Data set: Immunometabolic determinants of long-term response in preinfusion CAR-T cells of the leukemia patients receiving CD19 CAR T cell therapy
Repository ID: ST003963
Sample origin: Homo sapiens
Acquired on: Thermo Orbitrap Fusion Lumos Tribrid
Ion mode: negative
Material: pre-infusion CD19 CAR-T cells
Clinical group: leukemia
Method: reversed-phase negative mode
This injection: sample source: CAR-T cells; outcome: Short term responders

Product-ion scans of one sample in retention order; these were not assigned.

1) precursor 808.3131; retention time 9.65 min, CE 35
102.0043; 46,
113.8952; 52,
170.1338; 63,
196.0988; 66,
219.9832; 80,
227.7723; 74,
237.2819; 73,
239.8280; 78,
571.5499; 88,
785.5742; 100

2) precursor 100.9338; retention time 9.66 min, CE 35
58.0295; 8,
83.9304; 7,
84.9306; 100

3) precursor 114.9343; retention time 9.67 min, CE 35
68.9954; 4,
97.9309; 100,
114.9336; 75

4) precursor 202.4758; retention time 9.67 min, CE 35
65.9703; 8,
67.0103; 9,
99.0047; 9,
99.9255; 20,
100.9256; 15,
100.9333; 40,
116.9282; 97,
116.9954; 100,
117.9285; 21,
119.0108; 13,
124.1440; 8,
154.9926; 26,
156.2004; 8,
182.9871; 51

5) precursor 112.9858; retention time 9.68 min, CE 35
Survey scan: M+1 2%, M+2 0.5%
68.9954; 100,
112.9851; 3

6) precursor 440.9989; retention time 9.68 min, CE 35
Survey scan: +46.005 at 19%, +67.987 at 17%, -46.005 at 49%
116.9954; 12,
180.9899; 6,
216.9895; 7,
264.9884; 12,
266.9855; 58,
276.9881; 7,
290.9858; 8,
292.9841; 7,
297.0157; 7,
312.9906; 9,
314.9862; 11,
316.9825; 100,
320.9778; 7,
336.9893; 49,
340.9830; 20,
341.0038; 7,
352.9823; 18,
354.1332; 7,
356.9958; 21,
358.8759; 6,
360.9899; 9,
380.9774; 17,
381.3365; 8,
399.4052; 6,
400.9819; 15,
420.9890; 18,
440.9944; 10

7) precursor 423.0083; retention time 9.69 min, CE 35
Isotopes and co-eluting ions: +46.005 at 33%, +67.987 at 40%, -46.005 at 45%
65.8831; 7,
70.9252; 9,
170.8737; 8,
173.8347; 7,
180.2025; 9,
230.9855; 10,
248.9951; 14,
266.9856; 11,
278.9850; 100,
292.9818; 9,
293.0229; 8,
298.9916; 94,
302.9875; 17,
314.9866; 15,
316.9832; 17,
317.0013; 10,
318.9791; 13,
318.9980; 43,
322.9745; 13,
323.0115; 11,
334.9928; 11,
339.0046; 12,
342.9804; 35,
362.9866; 27,
382.9913; 31,
402.9772; 13,
423.0067; 29

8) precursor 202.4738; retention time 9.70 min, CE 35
53.0532; 8,
99.9255; 27,
99.9971; 7,
100.9259; 7,
100.9332; 35,
116.9281; 93,
116.9953; 100,
117.9283; 16,
129.1225; 6,
147.1442; 8,
154.9920; 25,
163.1654; 8,
166.1395; 9,
182.9869; 45

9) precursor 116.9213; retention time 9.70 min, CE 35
99.9253; 100,
100.9254; 4

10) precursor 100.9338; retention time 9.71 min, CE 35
83.9306; 46,
100.9333; 100

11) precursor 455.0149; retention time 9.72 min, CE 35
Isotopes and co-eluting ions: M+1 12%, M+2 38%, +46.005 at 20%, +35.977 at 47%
95.9494; 6,
186.2227; 6,
198.8497; 6,
199.2153; 6,
204.9895; 8,
216.9879; 7,
226.9921; 8,
240.9897; 9,
254.9866; 8,
266.9853; 8,
278.9871; 10,
281.0012; 7,
290.9855; 100,
302.9851; 8,
304.9825; 15,
306.9801; 8,
308.9958; 9,
310.9921; 70,
314.9856; 11,
326.9861; 17,
328.9827; 13,
330.9982; 70,
346.9940; 10,
351.0041; 22,
354.9801; 17,
374.9866; 35,
394.9926; 24,
415.0006; 11,
435.0084; 17,
450.2721; 8,
455.0180; 13

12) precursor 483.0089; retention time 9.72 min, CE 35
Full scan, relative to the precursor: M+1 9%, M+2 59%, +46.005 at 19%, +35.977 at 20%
96.1182; 11,
109.0098; 13,
146.9871; 16,
216.9882; 15,
240.9904; 13,
252.9892; 17,
258.9989; 20,
266.9868; 16,
268.9865; 13,
272.9946; 16,
274.9919; 19,
278.7570; 12,
279.0046; 47,
290.9855; 100,
293.0008; 20,
299.0112; 27,
310.9926; 23,
314.9862; 25,
315.0058; 11,
318.9806; 95,
319.0167; 21,
336.9911; 15,
338.9866; 79,
339.0238; 21,
356.9770; 17,
358.9930; 85,
362.9863; 20,
374.9847; 14,
376.9816; 16,
378.9993; 48,
399.0048; 21,
402.9784; 30,
442.9930; 15,
461.7286; 13,
462.9991; 19

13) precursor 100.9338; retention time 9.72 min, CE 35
58.0296; 5,
59.0163; 4,
74.0243; 5,
84.9307; 100

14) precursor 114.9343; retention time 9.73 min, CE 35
68.9953; 6,
97.9308; 100,
114.9335; 86

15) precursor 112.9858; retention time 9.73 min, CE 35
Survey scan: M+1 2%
68.9953; 100,
112.9851; 3

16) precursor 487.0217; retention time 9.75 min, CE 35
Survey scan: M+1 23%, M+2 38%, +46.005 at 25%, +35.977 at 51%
82.0913; 5,
84.1181; 6,
88.0986; 5,
100.1160; 6,
106.0077; 5,
186.9976; 6,
204.9883; 5,
220.1765; 5,
244.9849; 5,
274.9936; 7,
298.9923; 5,
300.9893; 7,
302.9851; 98,
314.9852; 6,
316.9819; 15,
322.9914; 100,
338.9854; 6,
340.9821; 7,
342.9975; 58,
347.0127; 7,
363.0036; 38,
383.0093; 12,
386.9873; 17,
406.9924; 9,
427.0002; 12,
447.0060; 8,
487.0213; 8

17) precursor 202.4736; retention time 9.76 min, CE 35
58.9226; 8,
99.9256; 24,
100.9256; 12,
100.9333; 39,
116.9282; 100,
116.9954; 90,
117.9284; 15,
119.8660; 8,
154.9923; 26,
155.8907; 8,
182.9872; 43

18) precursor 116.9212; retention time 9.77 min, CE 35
99.9253; 100,
100.9254; 4

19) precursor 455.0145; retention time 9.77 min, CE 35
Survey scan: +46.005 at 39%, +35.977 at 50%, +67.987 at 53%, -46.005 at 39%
81.0616; 5,
96.1236; 5,
100.1281; 5,
168.1360; 5,
174.9957; 6,
192.9893; 8,
200.8320; 5,
262.9931; 6,
266.9861; 6,
270.9793; 5,
270.9979; 6,
278.9847; 7,
286.9916; 7,
288.9902; 8,
289.0095; 7,
290.9852; 100,
304.9827; 8,
308.9959; 9,
310.9919; 60,
326.9854; 13,
328.9816; 10,
330.9980; 57,
334.9944; 10,
351.0050; 22,
354.9803; 23,
355.0014; 10,
358.2338; 5,
371.0109; 7,
374.9863; 22,
394.9928; 15,
414.9793; 17,
434.9836; 9,
435.0089; 8,
455.0123; 10

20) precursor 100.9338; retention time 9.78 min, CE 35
83.9305; 42,
100.9332; 100

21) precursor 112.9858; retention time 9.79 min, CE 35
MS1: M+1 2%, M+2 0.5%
68.9953; 100,
112.9851; 3

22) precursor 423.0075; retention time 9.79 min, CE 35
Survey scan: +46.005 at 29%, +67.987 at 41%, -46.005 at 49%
92.9953; 8,
112.9002; 7,
133.1434; 7,
191.0413; 7,
192.9892; 11,
211.1957; 7,
216.0063; 7,
228.9885; 15,
230.9847; 6,
239.0124; 7,
246.9979; 8,
248.9953; 13,
250.9931; 7,
266.9859; 15,
270.9987; 8,
276.9881; 9,
278.9853; 100,
290.9860; 9,
294.9821; 9,
296.9963; 8,
298.2673; 6,
298.9917; 77,
302.9857; 14,
314.9861; 20,
316.9821; 14,
318.9988; 41,
322.9929; 9,
334.9926; 12,
342.9802; 34,
359.2256; 7,
362.9868; 29,
382.9933; 14,
402.9767; 10,
403.0016; 13,
409.3544; 8,
423.0072; 25

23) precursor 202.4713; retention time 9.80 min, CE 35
99.9254; 27,
100.9258; 12,
100.9333; 25,
116.9281; 100,
116.9954; 83,
117.9283; 14,
153.9566; 7,
154.9919; 25,
182.9872; 50

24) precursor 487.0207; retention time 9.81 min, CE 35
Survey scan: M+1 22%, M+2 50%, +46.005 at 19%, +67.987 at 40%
116.8477; 5,
151.0038; 7,
266.9857; 12,
268.2976; 6,
290.9867; 6,
293.0004; 7,
302.9853; 75,
310.0679; 5,
316.9821; 12,
322.9915; 100,
323.0117; 10,
338.9857; 8,
340.9826; 11,
342.9978; 58,
358.9931; 8,
363.0044; 39,
366.9804; 16,
383.0107; 11,
386.9861; 18,
406.9948; 7,
426.9759; 9

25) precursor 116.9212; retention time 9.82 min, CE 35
99.9254; 100,
100.9255; 5

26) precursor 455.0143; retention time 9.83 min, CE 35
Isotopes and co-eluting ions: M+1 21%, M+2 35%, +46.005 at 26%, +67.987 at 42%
89.1097; 5,
91.9376; 5,
135.8969; 5,
142.9901; 5,
240.9902; 6,
248.1336; 5,
254.9856; 7,
260.9941; 6,
265.0081; 6,
266.9875; 6,
270.9988; 7,
278.9863; 7,
290.9854; 100,
304.9824; 18,
306.9805; 7,
306.9993; 7,
310.9920; 68,
326.9858; 14,
328.9823; 19,
330.9980; 59,
351.0040; 20,
354.9799; 18,
366.9791; 8,
374.9861; 16,
394.9931; 15,
414.9771; 13,
415.0036; 7,
434.9822; 8,
443.6979; 6,
455.0157; 16

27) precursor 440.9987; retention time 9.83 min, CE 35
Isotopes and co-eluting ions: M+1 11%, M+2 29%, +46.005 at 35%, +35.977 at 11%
102.9918; 4,
116.9955; 7,
116.9999; 4,
164.0948; 4,
243.9832; 4,
264.9893; 7,
266.9853; 34,
268.9839; 10,
269.0010; 5,
292.9839; 8,
296.9960; 6,
297.0146; 5,
312.9897; 7,
314.9865; 16,
316.9822; 100,
317.0025; 3,
320.9964; 9,
332.9760; 5,
336.9887; 45,
340.9830; 13,
341.0027; 7,
350.9871; 4,
352.9814; 6,
356.9947; 16,
360.9892; 12,
361.0107; 7,
372.9905; 7,
380.9769; 16,
400.9830; 14,
419.9579; 4,
420.9879; 7,
440.9975; 20

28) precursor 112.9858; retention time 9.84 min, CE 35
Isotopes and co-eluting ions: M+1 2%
68.9954; 100

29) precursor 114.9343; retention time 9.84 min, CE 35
68.9955; 5,
97.9310; 100,
114.9337; 79

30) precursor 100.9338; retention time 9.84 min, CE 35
83.9304; 47,
100.9331; 100
